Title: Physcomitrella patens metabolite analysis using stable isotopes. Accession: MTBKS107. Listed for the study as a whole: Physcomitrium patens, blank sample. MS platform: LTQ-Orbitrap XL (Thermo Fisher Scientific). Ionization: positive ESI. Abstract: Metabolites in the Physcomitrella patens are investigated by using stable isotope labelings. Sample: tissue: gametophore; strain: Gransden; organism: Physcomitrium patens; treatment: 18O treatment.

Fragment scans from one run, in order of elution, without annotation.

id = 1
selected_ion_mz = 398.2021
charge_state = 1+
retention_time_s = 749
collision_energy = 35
132.0731 : 100%

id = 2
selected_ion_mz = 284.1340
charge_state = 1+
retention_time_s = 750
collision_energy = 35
86.9884 : 20%,
105.0410 : 100%,
139.1209 : 1%,
152.1451 : 2%,
196.9492 : 2%,
212.0371 : 3%,
248.9542 : 1%,
264.9085 : 2%

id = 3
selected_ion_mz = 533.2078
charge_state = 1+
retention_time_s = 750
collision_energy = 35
195.2191 : 2%,
223.1627 : 4%,
265.8246 : 11%,
266.8592 : 45%,
273.2793 : 2%,
317.2230 : 10%,
325.0529 : 5%,
352.0026 : 6%,
352.6817 : 20%,
370.0900 : 10%,
370.7670 : 100%,
386.0021 : 4%,
392.8583 : 3%,
403.0693 : 2%,
404.2631 : 6%,
412.3128 : 5%,
417.4870 : 3%,
418.3279 : 3%,
427.8646 : 19%,
428.7947 : 93%,
441.6740 : 3%,
469.2194 : 2%,
489.1608 : 3%,
497.3275 : 3%,
503.1174 : 2%,
515.1046 : 20%,
516.2326 : 5%,
523.6114 : 4%

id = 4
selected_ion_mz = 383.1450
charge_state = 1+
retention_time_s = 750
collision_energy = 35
157.1923 : 3%,
203.1455 : 100%,
221.0346 : 9%,
263.0739 : 2%,
365.1247 : 5%

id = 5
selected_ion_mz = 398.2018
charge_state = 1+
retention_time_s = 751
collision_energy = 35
132.1177 : 100%,
380.1617 : 2%

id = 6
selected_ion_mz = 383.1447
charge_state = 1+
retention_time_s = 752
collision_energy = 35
157.0890 : 4%,
203.0951 : 100%,
221.0459 : 12%,
263.1369 : 2%,
347.0626 : 1%,
365.2071 : 5%

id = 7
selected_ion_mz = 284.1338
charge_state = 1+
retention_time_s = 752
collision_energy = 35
87.0813 : 18%,
104.9969 : 100%,
134.1086 : 1%,
135.1564 : 1%,
136.1787 : 1%,
137.1404 : 2%,
138.9928 : 2%,
152.0496 : 4%,
180.2166 : 1%,
195.1287 : 1%,
196.9458 : 6%,
211.2019 : 2%,
212.1074 : 5%,
224.1851 : 2%,
238.2037 : 2%,
254.0882 : 1%,
274.8876 : 2%

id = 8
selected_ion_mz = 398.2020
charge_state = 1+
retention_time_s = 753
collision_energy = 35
132.1042 : 100%,
380.2378 : 1%

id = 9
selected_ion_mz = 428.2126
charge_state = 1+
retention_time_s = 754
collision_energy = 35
132.0877 : 100%,
136.1523 : 1%,
180.1690 : 3%,
224.1013 : 1%,
265.9955 : 1%,
296.9059 : 1%,
374.1118 : 2%,
386.9071 : 1%,
410.1897 : 4%

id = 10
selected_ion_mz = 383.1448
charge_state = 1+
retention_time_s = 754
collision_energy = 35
157.1826 : 4%,
203.0657 : 100%,
221.0680 : 12%,
263.1026 : 2%,
347.2315 : 1%,
365.1100 : 6%

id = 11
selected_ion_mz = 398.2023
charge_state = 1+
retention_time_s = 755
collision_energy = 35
132.0648 : 100%,
236.0843 : 2%,
380.1242 : 3%,
381.3134 : 1%

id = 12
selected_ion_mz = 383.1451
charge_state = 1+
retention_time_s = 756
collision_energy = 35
157.0453 : 4%,
203.1162 : 100%,
221.1094 : 12%,
263.0859 : 2%,
347.1365 : 1%,
365.0723 : 6%

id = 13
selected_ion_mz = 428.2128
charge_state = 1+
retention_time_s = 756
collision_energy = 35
129.1398 : 1%,
132.0441 : 100%,
134.9386 : 1%,
136.1099 : 4%,
163.1071 : 4%,
180.1523 : 10%,
182.1688 : 1%,
185.0853 : 2%,
224.0683 : 3%,
247.1092 : 1%,
261.1399 : 1%,
266.0869 : 4%,
279.0657 : 2%,
281.0254 : 2%,
297.1765 : 3%,
298.3594 : 2%,
299.1570 : 2%,
315.0135 : 3%,
348.2153 : 2%,
374.1619 : 2%,
382.0153 : 5%,
384.2400 : 1%,
387.1343 : 3%,
392.0027 : 2%,
408.3302 : 1%,
410.1785 : 13%,
411.1463 : 1%,
419.0459 : 3%

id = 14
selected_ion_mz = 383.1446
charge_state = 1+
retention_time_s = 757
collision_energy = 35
157.1268 : 3%,
203.0786 : 100%,
221.0771 : 12%,
263.1543 : 3%,
347.1700 : 1%,
365.2975 : 5%

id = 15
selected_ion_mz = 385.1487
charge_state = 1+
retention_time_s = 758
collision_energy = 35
157.0512 : 4%,
203.1085 : 100%,
204.0814 : 5%,
205.1290 : 3%,
221.0475 : 2%,
223.0928 : 10%,
265.0827 : 2%,
365.2002 : 3%,
366.4235 : 1%,
367.1639 : 4%

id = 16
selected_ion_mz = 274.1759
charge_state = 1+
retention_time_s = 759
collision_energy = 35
100.0516 : 99%,
130.0476 : 17%,
147.0740 : 100%,
256.0896 : 3%,
257.1779 : 18%

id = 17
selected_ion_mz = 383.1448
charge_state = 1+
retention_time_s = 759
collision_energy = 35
157.1638 : 4%,
175.1092 : 1%,
203.1196 : 100%,
221.0697 : 11%,
263.1831 : 2%,
347.1118 : 2%,
365.1587 : 6%

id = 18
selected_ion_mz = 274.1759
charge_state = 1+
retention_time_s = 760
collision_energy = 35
84.0500 : 1%,
100.0761 : 100%,
130.1132 : 16%,
147.0935 : 93%,
256.0406 : 2%,
257.1616 : 18%

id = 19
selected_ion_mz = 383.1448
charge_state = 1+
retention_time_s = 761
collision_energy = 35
157.1170 : 4%,
203.0874 : 100%,
221.2102 : 11%,
263.1807 : 2%,
347.1755 : 2%,
365.1913 : 6%

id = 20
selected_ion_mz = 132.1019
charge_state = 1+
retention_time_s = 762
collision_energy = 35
86.0785 : 100%

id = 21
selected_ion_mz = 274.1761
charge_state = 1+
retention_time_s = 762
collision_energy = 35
100.0716 : 100%,
130.0853 : 18%,
147.0560 : 98%,
256.0747 : 2%,
257.1530 : 19%

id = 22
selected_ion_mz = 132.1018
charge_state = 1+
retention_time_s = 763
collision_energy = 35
86.0810 : 100%

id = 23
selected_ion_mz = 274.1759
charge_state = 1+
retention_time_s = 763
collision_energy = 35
100.0870 : 100%,
130.0489 : 17%,
147.0370 : 91%,
196.2028 : 1%,
199.1125 : 1%,
228.1719 : 1%,
256.0774 : 4%,
257.2654 : 21%,
265.2825 : 1%

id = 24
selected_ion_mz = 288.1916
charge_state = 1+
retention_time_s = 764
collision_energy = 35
114.0938 : 100%,
270.0587 : 1%,
271.1726 : 3%

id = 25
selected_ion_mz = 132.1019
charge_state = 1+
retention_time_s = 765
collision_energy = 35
86.0589 : 100%

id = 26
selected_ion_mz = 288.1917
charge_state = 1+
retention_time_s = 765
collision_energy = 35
114.1271 : 100%,
270.1402 : 1%,
271.1851 : 3%

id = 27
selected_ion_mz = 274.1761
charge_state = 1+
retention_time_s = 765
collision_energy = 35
100.0664 : 100%,
114.0631 : 6%,
122.1072 : 2%,
129.9831 : 18%,
147.0711 : 97%,
196.1564 : 4%,
199.0503 : 4%,
228.1412 : 1%,
250.8742 : 2%,
256.0832 : 7%,
257.1630 : 22%,
264.9515 : 2%

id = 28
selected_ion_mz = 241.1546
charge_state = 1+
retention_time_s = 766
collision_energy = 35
84.0659 : 21%,
98.0361 : 3%,
128.0700 : 29%,
130.0943 : 2%,
144.1515 : 15%,
148.1316 : 4%,
152.1879 : 2%,
158.1351 : 2%,
168.1794 : 4%,
196.0546 : 100%,
198.1390 : 1%,
213.1960 : 6%,
221.2035 : 1%,
223.1556 : 3%,
232.0386 : 1%

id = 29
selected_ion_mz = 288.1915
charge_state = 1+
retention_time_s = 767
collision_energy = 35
114.0957 : 100%,
270.2306 : 1%,
271.1361 : 2%

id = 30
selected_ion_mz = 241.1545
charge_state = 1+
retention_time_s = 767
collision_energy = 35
70.0673 : 2%,
84.0277 : 22%,
98.1050 : 4%,
100.1222 : 1%,
116.1394 : 1%,
126.0801 : 2%,
130.1315 : 2%,
144.1002 : 16%,
148.1345 : 4%,
150.1239 : 1%,
152.1843 : 2%,
158.1933 : 2%,
168.1152 : 5%,
195.0736 : 5%,
196.1083 : 100%,
213.2204 : 7%,
223.1253 : 5%

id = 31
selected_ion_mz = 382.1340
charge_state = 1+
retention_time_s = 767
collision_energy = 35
116.0999 : 4%,
134.0418 : 97%,
158.1497 : 2%,
176.1017 : 23%,
206.1304 : 2%,
220.1115 : 1%,
224.1340 : 5%,
235.0332 : 6%,
241.9846 : 1%,
253.0815 : 2%,
260.1941 : 1%,
262.0841 : 3%,
270.0208 : 3%,
278.1764 : 3%,
288.1125 : 2%,
296.1147 : 17%,
302.0775 : 2%,
306.1021 : 9%,
318.1448 : 1%,
320.1835 : 4%,
324.1375 : 7%,
328.2070 : 10%,
336.1977 : 4%,
338.2261 : 4%,
346.1912 : 58%,
364.1416 : 100%

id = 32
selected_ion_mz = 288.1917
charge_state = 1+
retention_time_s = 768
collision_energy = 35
114.1065 : 100%,
270.2675 : 1%,
271.2055 : 2%

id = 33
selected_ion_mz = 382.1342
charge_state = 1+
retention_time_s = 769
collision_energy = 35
116.1579 : 4%,
118.1055 : 2%,
134.0772 : 100%,
158.1370 : 3%,
176.1138 : 25%,
206.0823 : 1%,
220.0950 : 1%,
224.1230 : 4%,
235.1358 : 6%,
244.1658 : 2%,
260.1390 : 1%,
262.1478 : 4%,
270.1146 : 2%,
278.0919 : 3%,
284.2798 : 2%,
288.0229 : 1%,
296.2175 : 14%,
302.1582 : 1%,
306.0837 : 9%,
318.2550 : 1%,
320.3093 : 5%,
324.2004 : 10%,
328.1537 : 9%,
336.1844 : 4%,
338.1674 : 3%,
346.1094 : 56%,
364.1553 : 94%

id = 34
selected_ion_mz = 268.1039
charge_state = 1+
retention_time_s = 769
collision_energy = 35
136.0674 : 100%

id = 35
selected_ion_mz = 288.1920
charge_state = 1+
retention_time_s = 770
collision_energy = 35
114.0902 : 100%,
271.2725 : 3%

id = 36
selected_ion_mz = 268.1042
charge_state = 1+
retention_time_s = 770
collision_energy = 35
136.0526 : 100%

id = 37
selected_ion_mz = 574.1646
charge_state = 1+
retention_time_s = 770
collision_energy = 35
329.3155 : 2%,
397.1190 : 2%,
398.1910 : 1%,
412.1068 : 1%,
458.1753 : 1%,
476.0952 : 100%,
542.3596 : 2%,
555.3951 : 2%,
556.1032 : 2%

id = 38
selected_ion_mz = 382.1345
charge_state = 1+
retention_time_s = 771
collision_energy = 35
116.0872 : 6%,
118.1164 : 3%,
134.0366 : 100%,
158.2048 : 2%,
166.1117 : 1%,
176.0303 : 20%,
205.9857 : 2%,
220.2259 : 2%,
224.0228 : 5%,
235.0884 : 9%,
244.1836 : 2%,
253.1091 : 4%,
260.1436 : 2%,
262.1296 : 3%,
270.0994 : 2%,
278.1320 : 3%,
288.1841 : 2%,
296.2220 : 18%,
302.1272 : 2%,
306.0671 : 10%,
318.1897 : 1%,
320.2405 : 6%,
324.1762 : 8%,
328.1714 : 9%,
336.2111 : 7%,
338.1525 : 6%,
346.2387 : 56%,
364.0708 : 93%

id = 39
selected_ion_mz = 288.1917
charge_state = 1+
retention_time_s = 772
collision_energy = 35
114.0941 : 100%,
270.0684 : 1%,
271.2496 : 3%

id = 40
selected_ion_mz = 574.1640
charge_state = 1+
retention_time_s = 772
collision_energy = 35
244.1036 : 1%,
263.0345 : 2%,
291.3184 : 1%,
329.1610 : 4%,
348.1602 : 2%,
389.2437 : 2%,
397.1685 : 8%,
398.2308 : 6%,
409.1844 : 1%,
425.9573 : 3%,
441.3652 : 1%,
476.1293 : 100%,
485.9385 : 1%,
499.1710 : 1%,
502.1802 : 1%,
554.2248 : 1%,
555.2270 : 6%,
556.0895 : 5%,
557.0378 : 1%,
564.4348 : 2%

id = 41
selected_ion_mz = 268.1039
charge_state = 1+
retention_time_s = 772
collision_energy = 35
136.0519 : 100%

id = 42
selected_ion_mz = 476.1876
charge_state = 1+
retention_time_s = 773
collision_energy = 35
148.0759 : 4%,
291.1410 : 14%,
301.1823 : 6%,
329.0718 : 100%,
457.2992 : 1%,
458.1017 : 7%

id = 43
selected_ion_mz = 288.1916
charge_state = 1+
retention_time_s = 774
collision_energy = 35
114.0939 : 100%,
271.1883 : 2%

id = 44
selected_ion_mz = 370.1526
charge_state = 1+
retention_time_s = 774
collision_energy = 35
122.0600 : 10%,
190.9193 : 3%,
208.1232 : 100%,
248.1196 : 2%,
284.0740 : 3%,
305.2610 : 7%,
306.1663 : 1%,
332.2796 : 1%,
352.0896 : 7%

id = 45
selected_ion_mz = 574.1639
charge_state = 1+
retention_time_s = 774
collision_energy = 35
348.0816 : 4%,
359.1140 : 1%,
373.1740 : 1%,
379.2738 : 2%,
388.3412 : 2%,
392.4534 : 1%,
394.0647 : 4%,
397.1268 : 4%,
398.0898 : 6%,
407.0073 : 2%,
412.0984 : 2%,
441.1310 : 1%,
444.9788 : 3%,
458.3192 : 1%,
469.3429 : 1%,
476.1595 : 100%,
486.2540 : 2%,
496.6687 : 3%,
498.3085 : 2%,
499.0825 : 2%,
529.5148 : 1%,
542.1543 : 1%,
543.7674 : 1%,
554.3710 : 4%,
555.4383 : 8%,
556.2645 : 10%,
557.3455 : 4%,
564.0505 : 3%

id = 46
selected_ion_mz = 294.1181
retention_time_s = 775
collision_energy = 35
186.1261 : 1%,
276.0580 : 100%

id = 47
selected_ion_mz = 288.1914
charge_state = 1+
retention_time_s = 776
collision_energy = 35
114.1021 : 100%,
270.1931 : 1%,
271.2103 : 2%

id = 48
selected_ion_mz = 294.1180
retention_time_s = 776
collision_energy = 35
186.1471 : 1%,
276.0743 : 100%,
285.1017 : 2%

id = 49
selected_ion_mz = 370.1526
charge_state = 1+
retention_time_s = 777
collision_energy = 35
122.0878 : 10%,
132.0537 : 3%,
166.1208 : 1%,
172.9375 : 1%,
190.8411 : 3%,
206.1854 : 2%,
208.1685 : 100%,
248.1213 : 2%,
249.2039 : 1%,
284.1418 : 3%,
305.0962 : 5%,
305.9865 : 4%,
324.0726 : 1%,
326.2519 : 1%,
332.2307 : 1%,
334.1940 : 1%,
351.3688 : 2%,
352.1210 : 11%,
353.2094 : 2%,
361.2278 : 2%

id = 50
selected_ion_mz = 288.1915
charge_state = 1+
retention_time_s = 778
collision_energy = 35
114.1012 : 100%,
271.2174 : 1%

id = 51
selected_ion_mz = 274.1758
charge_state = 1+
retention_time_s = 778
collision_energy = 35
100.1319 : 3%,
114.0792 : 100%,
147.1190 : 1%,
229.1845 : 2%,
256.1078 : 1%,
257.2432 : 3%
